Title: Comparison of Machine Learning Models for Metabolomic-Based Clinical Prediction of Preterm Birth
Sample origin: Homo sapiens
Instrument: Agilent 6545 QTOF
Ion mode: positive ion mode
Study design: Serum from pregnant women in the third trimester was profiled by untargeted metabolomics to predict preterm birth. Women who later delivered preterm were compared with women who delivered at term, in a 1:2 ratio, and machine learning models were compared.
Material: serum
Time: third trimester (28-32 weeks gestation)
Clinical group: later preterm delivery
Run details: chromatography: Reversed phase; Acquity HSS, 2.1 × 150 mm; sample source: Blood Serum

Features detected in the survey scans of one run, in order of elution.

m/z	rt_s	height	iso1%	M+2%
255.157	503	1.8e3	-	-
224.604	503	1.0e3	39	-
453.180	503	6.1e2	-	-
208.065	503	4.7e2	-	-
263.161	503	3.0e3	14	-
333.166	503	1.9e3	21	-
759.428	503	1.3e3	35	-
251.163	503	8.8e2	-	-
476.184	503	8.4e2	-	-
281.172	503	4.9e2	-	-
233.590	503	4.6e2	-	-
341.120	503	3.0e3	12	-
386.252	503	1.5e3	23	-
472.302	504	1.6e3	30	-
593.385	504	1.2e3	37	-
277.178	504	1.1e3	-	-
498.308	504	7.8e2	-	-
450.320	504	1.7e3	33	-
275.161	504	1.2e3	-	-
315.135	504	4.9e2	-	-
414.298	504	5.6e2	-	-
307.048	505	1.8e3	-	-
114.502	505	8.4e2	-	-
467.166	505	2.7e3	19	-
269.172	505	2.2e3	-	-
137.523	505	7.4e2	-	-
172.052	505	7.3e2	-	-
242.070	505	6.5e2	-	-
121.029	505	4.5e2	-	-
549.359	505	1.5e3	-	-
324.038	505	7.9e2	-	-
360.177	505	4.8e2	-	-
251.127	506	8.5e2	-	-
93.989	506	6.6e2	-	-
454.282	506	6.1e2	-	-
209.117	506	4.7e2	-	-
379.208	507	8.4e2	-	-
349.160	507	5.9e2	-	-
437.192	508	3.0e3	25	-
445.198	508	5.5e2	-	-
506.336	508	5.4e2	-	-
173.078	508	5.3e2	-	-
550.362	508	5.0e2	-	-
277.141	508	4.6e2	-	-
439.228	509	6.1e2	-	-
432.268	509	4.5e2	-	-
505.333	510	2.0e3	-	-
319.150	510	1.4e3	-	-
186.956	510	1.1e3	-	-
462.310	510	5.6e2	-	-
337.161	510	5.4e2	-	-
171.138	511	8.4e2	-	-
153.127	511	8.3e2	-	-
295.188	511	4.9e2	-	-
209.154	512	3.0e3	12	-
331.150	512	2.4e3	19	-
193.120	512	6.9e2	-	-
127.072	512	4.6e2	-	-
231.135	512	1.6e3	-	-
61.008	512	1.1e3	-	-
431.200	512	6.1e2	-	-
223.130	512	5.6e2	-	-
461.307	512	2.5e3	-	-
233.609	512	1.5e3	25	-
404.263	512	4.9e2	-	-
213.096	513	2.9e3	24	-
121.088	513	1.1e3	-	-
122.097	513	1.1e3	-	-
335.218	513	4.5e2	-	-
425.184	513	6.9e2	-	-
332.315	513	4.8e2	-	-
128.951	514	1.6e3	-	-
330.299	514	4.6e2	-	-
306.204	514	4.5e2	-	-
303.156	514	1.1e3	-	-
269.208	514	6.7e2	-	-
96.961	515	8.4e2	-	-
451.163	515	7.0e2	-	-
305.208	515	5.0e2	-	-
186.185	515	2.2e3	-	-
473.145	515	8.0e2	-	-
331.223	515	5.1e2	-	-
415.210	515	7.5e2	-	-
207.135	516	1.1e3	-	-
249.146	516	4.4e2	-	-
417.281	516	2.6e3	20	-
321.166	516	6.7e2	-	-
355.147	517	6.5e2	-	-
615.380	517	5.2e2	78	-
469.286	517	5.6e2	-	-
112.956	517	4.4e2	-	-
195.583	517	1.7e3	24	-
315.155	518	4.5e2	-	-
277.140	518	1.1e3	-	-
265.140	518	4.5e2	-	-
281.174	518	4.5e2	-	-
305.172	518	6.1e2	-	-
119.086	519	4.9e2	-	-
251.164	519	2.2e3	16	-
261.145	519	9.1e2	-	-
272.294	519	6.8e2	-	-
98.984	519	6.3e2	-	-
165.573	519	6.2e2	-	-
327.007	519	6.1e2	-	-
491.298	519	4.6e2	-	-
350.986	519	2.2e3	-	-
252.123	519	1.1e3	-	-
135.081	519	8.6e2	-	-
317.135	519	7.1e2	-	-
313.125	519	6.8e2	-	-
352.983	519	6.3e2	-	-
289.177	520	1.6e3	19	-
373.255	520	1.5e3	-	-
417.223	520	1.1e3	-	-
523.301	520	1.1e3	-	-
212.201	520	8.2e2	-	-
332.314	520	7.7e2	-	-
571.354	520	6.4e2	-	-
329.005	520	5.9e2	-	-
325.198	520	5.0e2	-	-
348.989	520	2.4e3	-	-
307.151	521	4.7e2	-	-
407.203	521	1.2e3	29	-
549.343	521	6.1e2	-	-
345.203	522	2.8e3	19	-
258.279	522	2.0e3	23	-
184.591	522	7.5e2	-	-
257.174	522	6.3e2	-	-
164.078	522	5.9e2	-	-
337.197	522	4.6e2	-	-
447.273	522	7.4e2	-	-
341.170	522	6.3e2	-	-
316.188	523	2.4e3	18	-
343.247	523	1.6e3	19	-
200.106	523	1.4e3	-	-
361.257	523	1.7e3	18	-
351.215	523	4.5e2	-	-
186.185	524	8.0e2	-	-
363.177	524	1.1e3	-	-
403.247	524	1.0e3	-	-
195.583	524	9.4e2	-	-
425.260	524	9.3e2	-	-
527.328	524	5.8e2	54	-
265.141	524	4.4e2	-	-
330.299	525	1.7e3	22	-
235.166	525	1.5e3	-	-
324.216	525	4.9e2	-	-
379.171	525	5.3e2	-	-
188.070	526	5.0e2	-	-
403.749	526	4.5e2	-	-
279.156	526	8.6e2	-	-
237.146	526	8.0e2	-	-
739.479	527	5.4e2	-	-
323.182	528	4.4e2	-	-
329.229	528	2.2e3	19	-
167.078	528	5.7e2	-	-
505.316	528	5.3e2	56	-
453.178	528	5.0e2	-	-
204.091	528	4.7e2	-	-
398.240	528	2.7e3	20	-
224.604	528	1.2e3	39	-
407.182	528	7.8e2	-	-
313.164	528	5.4e2	-	-
369.226	529	2.1e3	23	-
381.234	529	1.0e3	-	-
351.215	529	9.7e2	-	-
386.252	529	8.0e2	-	-
295.153	529	6.6e2	-	-
759.427	529	5.9e2	-	-
468.307	529	7.9e2	-	-
195.138	529	5.4e2	-	-
453.244	529	7.1e2	-	-
283.130	530	2.0e3	-	-
163.586	530	1.9e3	18	-
269.172	530	7.4e2	-	-
319.187	530	7.3e2	-	-
331.142	530	7.2e2	-	-
131.002	530	5.5e2	-	-
143.072	530	6.6e2	-	-
415.210	530	5.4e2	-	-
431.260	530	4.5e2	-	-
777.393	531	2.6e3	37	-
233.587	531	2.7e3	22	-
172.169	531	1.7e3	-	-
404.218	531	7.0e2	-	-
823.377	531	5.6e2	-	-
425.147	531	5.0e2	-	-
432.250	531	5.0e2	-	-
412.320	531	3.0e3	26	-
160.563	531	1.8e3	21	-
254.100	531	1.6e3	27	-
795.359	531	1.2e3	40	-
181.076	531	9.9e2	-	-
695.453	532	1.1e3	35	-
339.213	532	9.7e2	-	-
242.573	532	4.4e2	-	-
298.177	532	4.8e2	-	-
652.430	533	5.3e2	-	-
323.146	533	1.4e3	-	-
651.427	534	1.6e3	-	-
